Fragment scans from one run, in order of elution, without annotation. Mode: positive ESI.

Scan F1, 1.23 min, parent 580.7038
| m/z | rel. int. |
|---|---|
| 130.0502 | 61 |
| 147.0766 | 55 |
| 185.0535 | 29 |
| 187.1073 | 20 |
| 193.0620 | 14 |
| 201.1236 | 100 |
| 217.0806 | 17 |
| 228.0998 | 22 |
| 229.1206 | 16 |
| 245.0829 | 20 |
| 257.1023 | 16 |
| 262.1051 | 50 |
| 263.1312 | 14 |
| 304.1805 | 26 |
| 346.1288 | 21 |
| 380.1492 | 15 |
| 484.2112 | 14 |
| 573.2089 | 17 |

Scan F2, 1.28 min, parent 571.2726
| m/z | rel. int. |
|---|---|
| 130.0470 | 21 |
| 141.1046 | 14 |
| 156.1006 | 13 |
| 185.0559 | 26 |
| 187.1094 | 100 |
| 199.0715 | 13 |
| 201.1237 | 39 |
| 211.1091 | 13 |
| 217.1352 | 15 |
| 245.1140 | 24 |
| 259.1114 | 15 |
| 268.0934 | 92 |
| 269.0955 | 14 |
| 286.1052 | 25 |
| 325.1075 | 13 |
| 339.1713 | 13 |
| 367.1638 | 26 |
| 386.1649 | 13 |

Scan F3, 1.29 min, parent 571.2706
| m/z | rel. int. |
|---|---|
| 130.0537 | 12 |
| 145.0653 | 11 |
| 169.1346 | 11 |
| 175.1210 | 13 |
| 187.1087 | 100 |
| 187.1420 | 12 |
| 188.1079 | 18 |
| 197.1322 | 11 |
| 201.1245 | 21 |
| 211.1124 | 19 |
| 240.0979 | 28 |
| 244.1663 | 11 |
| 258.1065 | 20 |
| 258.1219 | 21 |
| 268.0938 | 80 |
| 269.0855 | 12 |
| 286.1071 | 52 |
| 459.2094 | 10 |

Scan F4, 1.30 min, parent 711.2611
| m/z | rel. int. |
|---|---|
| 139.0830 | 17 |
| 167.0836 | 23 |
| 199.1056 | 13 |
| 227.1088 | 16 |
| 296.1258 | 61 |
| 314.1297 | 12 |
| 321.1545 | 48 |
| 326.1739 | 12 |
| 344.1787 | 58 |
| 345.1912 | 12 |
| 349.1497 | 32 |
| 413.2015 | 100 |
| 414.2095 | 22 |
| 478.2011 | 16 |
| 577.2704 | 14 |
| 595.2674 | 21 |
| 613.2953 | 14 |
| 711.2560 | 20 |

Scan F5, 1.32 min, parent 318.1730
| m/z | rel. int. |
|---|---|
| 119.0470 | 19 |
| 129.1002 | 20 |
| 130.0473 | 37 |
| 130.0865 | 20 |
| 136.0745 | 100 |
| 138.0871 | 14 |
| 142.0887 | 52 |
| 155.9834 | 16 |
| 170.1377 | 16 |
| 173.1304 | 36 |
| 187.0883 | 16 |
| 197.1269 | 20 |
| 215.1382 | 15 |
| 219.1344 | 31 |
| 248.0888 | 14 |
| 259.1038 | 16 |
| 261.1207 | 16 |
| 276.1483 | 15 |

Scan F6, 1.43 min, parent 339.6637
| m/z | rel. int. |
|---|---|
| 110.0715 | 14 |
| 130.0497 | 23 |
| 190.0653 | 20 |
| 193.0581 | 9 |
| 207.0848 | 9 |
| 217.0714 | 23 |
| 227.1037 | 14 |
| 235.0818 | 85 |
| 236.0867 | 11 |
| 244.1277 | 15 |
| 266.1169 | 9 |
| 288.1107 | 10 |
| 292.0930 | 9 |
| 294.1113 | 17 |
| 304.1019 | 100 |
| 305.1060 | 24 |
| 322.1151 | 51 |
| 323.1287 | 13 |

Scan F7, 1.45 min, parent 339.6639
| m/z | rel. int. |
|---|---|
| 147.0760 | 14 |
| 176.0864 | 9 |
| 193.0728 | 8 |
| 205.0933 | 10 |
| 217.0739 | 15 |
| 218.0696 | 7 |
| 227.1003 | 14 |
| 235.0824 | 89 |
| 236.0862 | 16 |
| 244.1276 | 22 |
| 266.1204 | 11 |
| 288.1085 | 7 |
| 294.1214 | 25 |
| 304.1032 | 100 |
| 305.1026 | 29 |
| 322.1116 | 47 |
| 323.1068 | 8 |
| 323.1451 | 10 |

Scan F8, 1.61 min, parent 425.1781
| m/z | rel. int. |
|---|---|
| 134.0443 | 57 |
| 140.0699 | 14 |
| 183.1160 | 12 |
| 185.0910 | 15 |
| 197.1284 | 22 |
| 199.0765 | 18 |
| 203.1031 | 100 |
| 211.1425 | 12 |
| 226.1170 | 17 |
| 227.0673 | 40 |
| 231.0961 | 61 |
| 244.0896 | 19 |
| 245.0776 | 70 |
| 314.1736 | 18 |
| 328.1137 | 16 |
| 346.1205 | 67 |
| 347.1284 | 17 |
| 423.1833 | 14 |

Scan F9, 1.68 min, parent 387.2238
| m/z | rel. int. |
|---|---|
| 110.0708 | 8 |
| 120.0691 | 5 |
| 129.1025 | 10 |
| 131.0784 | 8 |
| 157.1000 | 8 |
| 159.0918 | 5 |
| 171.1161 | 10 |
| 171.1500 | 9 |
| 173.1273 | 10 |
| 187.1057 | 5 |
| 192.0957 | 5 |
| 212.1103 | 5 |
| 226.1202 | 5 |
| 228.1685 | 5 |
| 229.1557 | 100 |
| 230.1566 | 5 |
| 276.1509 | 5 |
| 285.1270 | 5 |

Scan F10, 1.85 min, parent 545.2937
| m/z | rel. int. |
|---|---|
| 130.0501 | 7 |
| 147.0751 | 33 |
| 173.1310 | 7 |
| 183.1463 | 7 |
| 201.1241 | 8 |
| 214.1180 | 9 |
| 215.1096 | 9 |
| 215.1328 | 8 |
| 226.1199 | 16 |
| 227.0981 | 14 |
| 230.1084 | 9 |
| 231.0997 | 14 |
| 243.1334 | 7 |
| 244.1297 | 100 |
| 245.1335 | 17 |
| 282.1441 | 6 |
| 343.1605 | 7 |
| 345.1708 | 7 |

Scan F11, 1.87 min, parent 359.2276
| m/z | rel. int. |
|---|---|
| 110.0717 | 9 |
| 111.0740 | 10 |
| 129.1027 | 100 |
| 130.1054 | 14 |
| 141.1028 | 25 |
| 142.1226 | 9 |
| 143.1157 | 16 |
| 157.0975 | 26 |
| 171.1119 | 32 |
| 181.0631 | 17 |
| 188.0104 | 8 |
| 189.1214 | 18 |
| 193.0334 | 9 |
| 197.1259 | 10 |
| 209.0827 | 9 |
| 229.1536 | 38 |
| 239.0827 | 8 |
| 339.1081 | 12 |

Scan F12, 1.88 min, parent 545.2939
| m/z | rel. int. |
|---|---|
| 115.0882 | 11 |
| 131.0851 | 8 |
| 147.0795 | 29 |
| 169.0999 | 9 |
| 171.0738 | 11 |
| 173.1330 | 11 |
| 189.0845 | 7 |
| 197.1272 | 9 |
| 214.1171 | 10 |
| 226.1177 | 16 |
| 227.1000 | 15 |
| 244.1294 | 100 |
| 245.1348 | 12 |
| 248.1234 | 9 |
| 296.1536 | 7 |
| 318.1510 | 10 |
| 328.1491 | 10 |
| 345.1766 | 8 |

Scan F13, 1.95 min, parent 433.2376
| m/z | rel. int. |
|---|---|
| 116.0557 | 6 |
| 120.0818 | 9 |
| 136.0773 | 7 |
| 138.0515 | 18 |
| 143.1181 | 6 |
| 158.0905 | 6 |
| 175.1174 | 6 |
| 180.1050 | 8 |
| 197.1351 | 7 |
| 201.1236 | 21 |
| 204.0349 | 6 |
| 223.1078 | 10 |
| 229.1569 | 8 |
| 231.1120 | 22 |
| 239.1288 | 11 |
| 336.1899 | 30 |
| 338.1996 | 6 |
| 433.2403 | 100 |

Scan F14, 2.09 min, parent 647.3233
| m/z | rel. int. |
|---|---|
| 129.1011 | 36 |
| 155.0802 | 35 |
| 171.1139 | 94 |
| 173.0935 | 34 |
| 183.1129 | 47 |
| 195.0868 | 41 |
| 203.1029 | 62 |
| 213.0912 | 54 |
| 229.1168 | 100 |
| 231.0989 | 79 |
| 247.1319 | 64 |
| 254.1488 | 70 |
| 272.1576 | 38 |
| 284.1322 | 40 |
| 358.1693 | 61 |
| 360.1407 | 42 |
| 431.1845 | 34 |
| 530.2498 | 43 |

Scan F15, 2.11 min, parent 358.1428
| m/z | rel. int. |
|---|---|
| 102.0637 | 14 |
| 104.0597 | 13 |
| 125.0963 | 13 |
| 129.1049 | 34 |
| 133.0312 | 25 |
| 150.0713 | 15 |
| 156.0827 | 16 |
| 181.0980 | 100 |
| 182.1158 | 18 |
| 195.0762 | 25 |
| 197.1279 | 15 |
| 206.0673 | 14 |
| 210.0914 | 26 |
| 211.1261 | 14 |
| 215.1415 | 19 |
| 311.9461 | 14 |
| 316.1832 | 15 |
| 335.1504 | 18 |

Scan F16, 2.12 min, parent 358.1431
| m/z | rel. int. |
|---|---|
| 110.0760 | 16 |
| 127.0640 | 19 |
| 127.0854 | 25 |
| 133.0513 | 15 |
| 150.0579 | 17 |
| 156.0754 | 27 |
| 166.9964 | 16 |
| 172.0831 | 15 |
| 181.0966 | 100 |
| 197.1231 | 16 |
| 207.1037 | 23 |
| 208.1077 | 15 |
| 209.0892 | 41 |
| 215.1392 | 25 |
| 227.0668 | 20 |
| 227.1085 | 17 |
| 229.1550 | 18 |
| 311.1784 | 16 |

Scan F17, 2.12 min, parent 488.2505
| m/z | rel. int. |
|---|---|
| 120.0826 | 16 |
| 126.0531 | 21 |
| 129.1003 | 17 |
| 147.0795 | 19 |
| 197.1300 | 60 |
| 201.1194 | 18 |
| 215.1466 | 17 |
| 217.1367 | 39 |
| 218.1366 | 26 |
| 225.1246 | 22 |
| 226.1182 | 19 |
| 227.1050 | 18 |
| 243.1333 | 20 |
| 244.1318 | 100 |
| 245.1337 | 43 |
| 246.1383 | 18 |
| 341.1819 | 63 |
| 342.1857 | 30 |

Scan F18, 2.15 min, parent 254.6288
| m/z | rel. int. |
|---|---|
| 110.0723 | 100 |
| 143.1191 | 16 |
| 153.0999 | 5 |
| 166.0612 | 7 |
| 169.0616 | 4 |
| 209.1055 | 7 |
| 223.1565 | 12 |
| 227.1170 | 45 |
| 228.1196 | 6 |
| 234.1189 | 4 |
| 245.1374 | 5 |
| 251.1539 | 8 |
| 252.1524 | 4 |

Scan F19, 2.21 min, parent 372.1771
| m/z | rel. int. |
|---|---|
| 102.0570 | 21 |
| 110.0654 | 8 |
| 116.0677 | 6 |
| 129.0665 | 16 |
| 130.0502 | 27 |
| 132.0754 | 5 |
| 136.0728 | 6 |
| 141.0676 | 13 |
| 148.0610 | 30 |
| 152.1068 | 6 |
| 175.1200 | 7 |
| 185.1645 | 14 |
| 197.1281 | 100 |
| 198.1285 | 15 |
| 199.0756 | 6 |
| 208.1472 | 5 |
| 261.1437 | 6 |
| 270.1312 | 6 |

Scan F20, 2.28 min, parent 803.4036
| m/z | rel. int. |
|---|---|
| 215.1399 | 11 |
| 217.1165 | 6 |
| 266.1252 | 5 |
| 314.1716 | 40 |
| 315.1727 | 8 |
| 419.7184 | 10 |
| 455.2137 | 4 |
| 468.2437 | 5 |
| 477.1950 | 15 |
| 576.3029 | 100 |
| 576.8035 | 71 |
| 577.3055 | 23 |
| 577.8024 | 6 |

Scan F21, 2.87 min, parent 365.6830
| m/z | rel. int. |
|---|---|
| 110.0734 | 67 |
| 120.0809 | 37 |
| 129.1020 | 45 |
| 147.1108 | 56 |
| 155.0777 | 20 |
| 167.0830 | 63 |
| 167.1171 | 24 |
| 173.1298 | 20 |
| 215.1401 | 22 |
| 217.1315 | 78 |
| 222.1190 | 22 |
| 226.1526 | 26 |
| 244.1311 | 28 |
| 244.1682 | 100 |
| 245.1683 | 45 |
| 262.0591 | 20 |
| 302.1425 | 26 |
| 342.1753 | 23 |

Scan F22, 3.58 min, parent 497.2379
| m/z | rel. int. |
|---|---|
| 116.0724 | 100 |
| 120.0817 | 24 |
| 136.0772 | 61 |
| 217.1213 | 20 |
| 230.0762 | 45 |
| 233.1286 | 45 |
| 245.1274 | 19 |
| 247.1026 | 29 |
| 261.1216 | 31 |
| 276.1328 | 17 |
| 279.1349 | 23 |
| 323.0945 | 17 |
| 342.1836 | 17 |
| 358.1357 | 50 |
| 359.1265 | 21 |
| 443.1502 | 17 |
| 471.1618 | 17 |
| 488.1724 | 16 |

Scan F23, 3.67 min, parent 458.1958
| m/z | rel. int. |
|---|---|
| 110.0724 | 9 |
| 120.0801 | 12 |
| 129.1029 | 6 |
| 183.1496 | 13 |
| 185.1083 | 4 |
| 195.1159 | 7 |
| 201.1215 | 5 |
| 202.0531 | 14 |
| 212.0996 | 13 |
| 223.1523 | 8 |
| 229.1555 | 100 |
| 230.1588 | 5 |
| 245.1255 | 4 |
| 251.1456 | 8 |
| 342.1793 | 4 |
| 392.1931 | 7 |
| 455.2698 | 4 |

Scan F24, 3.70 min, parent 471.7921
| m/z | rel. int. |
|---|---|
| 110.0707 | 85 |
| 116.0704 | 96 |
| 136.0737 | 49 |
| 155.0826 | 64 |
| 169.1332 | 55 |
| 183.1493 | 98 |
| 211.1430 | 86 |
| 217.1348 | 100 |
| 223.1543 | 51 |
| 226.1551 | 52 |
| 229.1520 | 77 |
| 245.1245 | 52 |
| 251.1467 | 70 |
| 286.1742 | 46 |
| 297.1355 | 64 |
| 337.2253 | 65 |
| 391.2018 | 77 |
| 399.1990 | 84 |

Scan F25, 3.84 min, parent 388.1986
| m/z | rel. int. |
|---|---|
| 116.0727 | 28 |
| 171.1468 | 52 |
| 194.0923 | 30 |
| 297.1369 | 100 |
| 298.1437 | 31 |
| 300.1000 | 27 |
| 305.1626 | 33 |
| 311.1408 | 45 |
| 313.1286 | 29 |
| 345.6585 | 24 |
| 346.6755 | 27 |
| 359.6700 | 28 |
| 361.6580 | 78 |
| 368.6674 | 94 |
| 369.1654 | 33 |
| 369.6794 | 31 |
| 376.1535 | 26 |
| 384.6627 | 21 |

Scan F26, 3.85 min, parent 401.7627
| m/z | rel. int. |
|---|---|
| 110.0711 | 19 |
| 166.0612 | 19 |
| 183.1507 | 19 |
| 184.1476 | 9 |
| 211.1427 | 23 |
| 223.1550 | 42 |
| 229.1531 | 66 |
| 230.1563 | 15 |
| 234.1229 | 20 |
| 251.1494 | 100 |
| 252.1517 | 13 |
| 261.1335 | 9 |
| 279.1444 | 23 |
| 364.2301 | 57 |
| 365.2360 | 17 |
| 374.2099 | 9 |
| 376.1976 | 42 |
| 377.2020 | 10 |

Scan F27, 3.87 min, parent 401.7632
| m/z | rel. int. |
|---|---|
| 110.0714 | 17 |
| 166.0625 | 19 |
| 178.1359 | 6 |
| 183.1507 | 14 |
| 211.1461 | 16 |
| 221.1057 | 6 |
| 223.1563 | 20 |
| 229.1547 | 45 |
| 230.1589 | 8 |
| 234.1241 | 28 |
| 235.1428 | 5 |
| 251.1517 | 100 |
| 261.1362 | 14 |
| 279.1441 | 8 |
| 364.2349 | 48 |
| 365.2330 | 7 |
| 376.1975 | 36 |
| 377.2048 | 5 |

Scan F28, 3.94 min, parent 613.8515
| m/z | rel. int. |
|---|---|
| 120.0801 | 7 |
| 169.1330 | 8 |
| 197.1308 | 11 |
| 201.1234 | 26 |
| 211.1444 | 10 |
| 212.1025 | 13 |
| 229.1534 | 11 |
| 245.1151 | 100 |
| 246.1200 | 10 |
| 259.1579 | 7 |
| 296.1988 | 20 |
| 342.1805 | 7 |
| 395.2693 | 9 |
| 441.7660 | 8 |
| 455.2654 | 15 |
| 492.3193 | 7 |
| 499.3022 | 13 |
| 583.3239 | 16 |

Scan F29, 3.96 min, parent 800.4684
| m/z | rel. int. |
|---|---|
| 155.0835 | 24 |
| 183.1477 | 48 |
| 211.1445 | 66 |
| 229.1548 | 28 |
| 244.1270 | 19 |
| 245.1219 | 21 |
| 284.1354 | 22 |
| 302.1536 | 23 |
| 324.2314 | 25 |
| 326.2115 | 21 |
| 362.1835 | 100 |
| 363.1846 | 28 |
| 399.1994 | 24 |
| 447.2720 | 43 |
| 475.2625 | 81 |
| 498.3286 | 42 |
| 685.4009 | 32 |
| 800.4633 | 47 |

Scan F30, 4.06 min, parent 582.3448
| m/z | rel. int. |
|---|---|
| 147.0765 | 20 |
| 155.0804 | 13 |
| 183.1482 | 12 |
| 211.1454 | 12 |
| 227.1023 | 8 |
| 244.1297 | 100 |
| 245.1316 | 13 |
| 284.1331 | 4 |
| 310.2104 | 18 |
| 371.2094 | 4 |
| 423.2963 | 4 |

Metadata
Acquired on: maXis
Run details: method: C18 reversed phase, ESI positive, maXis Q-TOF; run type: medium control
Data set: Metabolomes from O. patagonica - V. mediterranei - V. coralliilyticus co-cultures
